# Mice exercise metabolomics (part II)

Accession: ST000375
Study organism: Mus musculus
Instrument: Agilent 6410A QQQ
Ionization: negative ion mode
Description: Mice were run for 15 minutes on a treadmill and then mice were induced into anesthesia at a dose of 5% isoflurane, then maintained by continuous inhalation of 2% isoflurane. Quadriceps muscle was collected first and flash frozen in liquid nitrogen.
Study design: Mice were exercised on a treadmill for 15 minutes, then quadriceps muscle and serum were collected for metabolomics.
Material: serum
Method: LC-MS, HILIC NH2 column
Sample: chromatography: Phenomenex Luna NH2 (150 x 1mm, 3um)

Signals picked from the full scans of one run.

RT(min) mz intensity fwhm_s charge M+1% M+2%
15.91 175.045 7.9e3 27 - - -
15.92 162.840 2.5e3 12 - - -
15.94 194.908 5.6e3 28 1 21 -
15.94 207.072 4.7e3 30 - - -
15.94 255.234 4.4e3 12 - - -
15.96 272.886 3.4e3 14 - - -
15.97 292.895 2.5e3 36 - - -
16.02 258.924 3.4e3 41 - - -
16.04 188.059 1.2e4 10 - - -
16.06 188.061 1.1e4 9 - - -
16.06 172.961 8.5e3 26 - - -
16.06 161.845 2.6e3 10 - - -
16.07 154.950 4.0e3 27 - - -
16.12 288.915 5.5e3 7 1 15 -
16.14 234.928 2.5e3 11 - - -
16.24 117.037 1.2e4 6 1 6 -
16.24 236.011 2.6e3 6 - - -
16.26 133.033 8.1e4 6 1 6 2
16.26 119.036 1.5e4 6 - - -
16.26 314.985 6.7e3 6 - - -
16.26 71.030 3.5e3 6 - - -
16.26 154.966 2.9e3 4 - - -
16.26 74.041 2.5e3 6 - - -
16.26 195.830 2.4e3 4 - - -
16.26 279.054 2.3e3 4 - - -
16.27 137.046 5.0e4 6 - - -
16.27 115.021 1.8e4 6 - - -
16.27 237.007 9.8e3 6 - - -
16.27 318.997 3.8e3 8 - - -
16.31 542.079 5.6e3 7 1 19 -
16.32 175.053 7.5e3 6 - - -
16.32 255.243 4.4e3 6 - - -
16.32 197.817 3.5e3 6 - - -
16.32 134.904 2.8e3 6 - - -
16.34 232.934 1.0e4 6 - - -
16.34 208.944 7.6e3 6 - - -
16.34 258.932 2.3e3 8 - - -
16.41 384.972 7.4e3 6 1 19 -
16.41 401.031 5.7e3 8 1 12 -
16.41 343.027 4.6e3 7 - - -
16.41 459.039 2.7e3 6 - - -
16.41 462.948 2.5e3 9 - - -
16.42 326.967 1.2e4 6 - - -
16.42 96.976 6.2e3 7 - - -
16.42 404.947 2.7e3 10 - - -
16.42 306.996 2.6e3 6 1 19 -
16.42 272.891 2.6e3 8 - - -
16.47 154.966 6.2e3 12 - - -
16.47 133.019 4.1e3 18 - - -
16.47 260.030 3.0e3 6 - - -
16.47 414.981 3.0e3 7 1 19 -
16.47 258.927 2.6e3 7 - - -
16.47 134.899 2.3e3 6 - - -
16.49 784.152 7.3e4 9 1 31 8
16.49 289.037 3.1e4 10 1 8 4
16.49 806.132 6.3e3 9 1 37 12
16.49 194.911 5.7e3 7 - - -
16.49 391.575 3.4e3 7 - - -
16.56 252.924 8.4e3 7 - - -
16.56 134.903 2.3e3 9 - - -
16.57 348.913 4.0e3 5 - - -
16.59 207.074 4.4e3 20 - - -
16.61 366.933 8.7e3 8 1 22 18
16.61 198.964 4.1e3 7 1 16 -
16.61 444.911 2.6e3 8 - - -
16.62 287.959 5.3e3 5 - - -
16.62 198.960 3.7e3 12 1 18 -
16.62 270.943 2.7e3 10 1 15 -
16.62 290.954 2.5e3 8 - - -
16.66 154.957 3.8e3 7 - - -
16.69 172.963 9.0e3 21 - - -
16.69 175.049 8.5e3 20 1 12 -
16.69 336.906 2.9e3 12 1 21 -
16.72 208.940 1.5e4 11 1 13 46
16.72 336.901 2.7e3 14 - - -
16.74 286.917 1.4e4 10 - - -
16.74 154.954 4.2e3 12 - - -
16.74 258.927 3.4e3 13 - - -
16.74 233.929 2.9e3 10 - - -
16.74 234.929 2.8e3 23 - - -
16.74 312.913 2.5e3 14 - - -
16.79 194.909 4.2e3 29 - - -
16.84 346.059 7.6e4 9 1 12 2
16.84 361.077 3.9e4 10 - - -
16.84 502.012 5.2e3 7 1 26 -
16.84 360.077 4.6e3 8 - - -
16.84 207.072 4.6e3 10 - - -
16.84 248.975 3.4e3 11 - - -
16.84 197.810 2.6e3 13 - - -
16.84 404.016 2.6e3 10 - - -
16.86 346.065 7.9e4 7 1 13 2
16.86 361.082 4.4e4 10 - - -
16.86 194.913 3.9e3 21 - - -
16.86 424.040 3.4e3 8 - - -
16.86 517.034 3.1e3 6 - - -
16.86 579.994 2.5e3 8 - - -
16.87 247.051 3.4e3 9 - - -
16.87 404.023 2.8e3 7 1 25 57
16.92 154.957 4.4e3 6 - - -
16.96 197.815 3.1e3 8 - - -
16.99 210.939 7.3e3 8 - - -
17.01 247.046 3.6e3 10 - - -
17.01 287.915 2.7e3 30 - - -
17.04 364.893 2.7e3 31 - - -
17.06 292.896 2.7e3 30 - - -
17.09 255.236 4.2e3 23 - - -
17.09 312.910 2.5e3 33 - - -
17.16 233.925 3.4e3 16 - - -
17.19 288.913 6.8e3 40 - - -
17.19 207.072 4.1e3 23 1 18 -
17.22 175.046 7.4e3 23 - - -
17.26 210.935 7.1e3 23 - - -
17.29 248.974 3.2e3 22 - - -
17.29 292.894 2.3e3 14 - - -
17.31 172.961 9.9e3 37 - - -
17.32 234.926 3.7e3 27 - - -
17.34 286.915 1.4e4 37 - - -
17.34 247.044 3.7e3 22 - - -
17.36 208.936 1.6e4 15 - - -
17.36 336.901 3.8e3 23 - - -
17.36 197.810 3.5e3 23 - - -
17.37 980.016 7.1e4 251 1 21 6
17.37 955.972 3.2e4 95 1 19 34
17.37 978.980 7.0e3 4 - - -
17.37 805.988 6.6e3 93 1 20 -
17.37 996.011 4.3e3 249 1 23 -
17.37 119.036 3.3e3 63 - - -
17.37 982.997 2.5e3 5 - - -
17.54 175.046 7.4e3 34 - - -
17.59 258.927 3.5e3 9 - - -
17.61 286.916 1.6e4 25 - - -
17.67 197.812 3.1e3 12 - - -
17.69 194.908 1.0e4 12 1 19 -
17.69 272.886 5.0e3 17 - - -
17.69 134.897 4.8e3 11 1 11 39
17.74 362.053 5.7e4 9 1 12 2
17.74 384.034 2.8e3 7 1 16 -
17.77 255.236 3.9e3 39 1 20 -
17.87 154.950 5.6e3 48 - - -
17.87 233.926 4.2e3 48 - - -
17.89 197.810 3.0e3 24 - - -
17.90 207.072 4.4e3 71 - - -
17.90 287.914 2.8e3 9 - - -
17.97 247.044 3.8e3 70 - - -
17.99 233.930 3.9e3 11 - - -
17.99 336.903 3.9e3 33 - - -
18.02 208.938 1.8e4 32 - - -
18.02 247.048 3.4e3 16 - - -
18.04 364.892 3.0e3 27 - - -
18.09 208.935 1.8e4 15 - - -
18.09 287.915 2.9e3 35 - - -
18.10 194.907 2.4e3 12 - - -
18.12 288.910 7.0e3 12 - - -
18.12 292.894 3.1e3 48 - - -
18.17 232.926 2.3e4 15 1 18 -
18.19 288.913 7.4e3 29 - - -
18.20 336.900 4.3e3 22 - - -
18.22 208.938 1.8e4 32 - - -
18.22 255.237 4.0e3 17 - - -
18.22 197.810 3.1e3 65 - - -
18.27 175.048 7.0e3 9 - - -
18.30 364.891 3.3e3 31 - - -
18.35 312.910 3.0e3 60 - - -
18.37 286.914 1.5e4 59 - - -
18.47 275.022 3.4e4 7 1 8 3
18.49 297.006 3.0e3 9 - - -
18.54 286.918 1.3e4 9 - - -
18.54 172.964 1.1e4 14 - - -
18.54 233.931 3.9e3 14 - - -
18.54 197.814 2.9e3 14 - - -
18.54 292.897 2.7e3 31 - - -
18.55 208.941 1.6e4 9 - - -
18.55 175.049 7.1e3 14 - - -
18.55 154.954 6.3e3 9 - - -
18.55 312.914 2.8e3 19 - - -
18.57 154.951 5.6e3 33 - - -
18.57 487.285 2.4e3 132 1 38 -
18.59 258.927 4.2e3 19 1 21 -
18.65 155.002 5.2e3 7 - - -
18.67 173.012 2.7e4 11 1 9 -
18.67 111.014 7.3e3 8 1 8 -
18.67 129.024 7.0e3 8 1 7 -
18.67 147.033 4.3e3 8 - - -
18.69 191.026 2.7e5 8 1 7 2
18.69 742.070 7.4e4 8 1 26 7
18.69 294.998 2.9e4 8 1 15 7
18.69 620.023 2.0e4 8 1 17 5
18.69 372.975 1.6e4 10 1 21 10
18.69 764.052 8.4e3 8 1 26 8
18.69 117.025 7.3e3 8 1 7 -
18.69 294.002 6.8e3 8 - - -
18.69 207.076 4.1e3 14 - - -
18.69 309.509 2.4e3 9 - - -
18.70 191.024 2.6e5 9 1 7 2
18.70 192.027 1.7e4 6 - - -
18.70 371.978 3.8e3 10 - - -
18.74 255.237 3.9e3 64 - - -
18.77 196.039 2.8e3 9 - - -
18.79 197.043 1.2e5 9 1 1 2
18.79 301.016 2.9e4 6 1 8 6
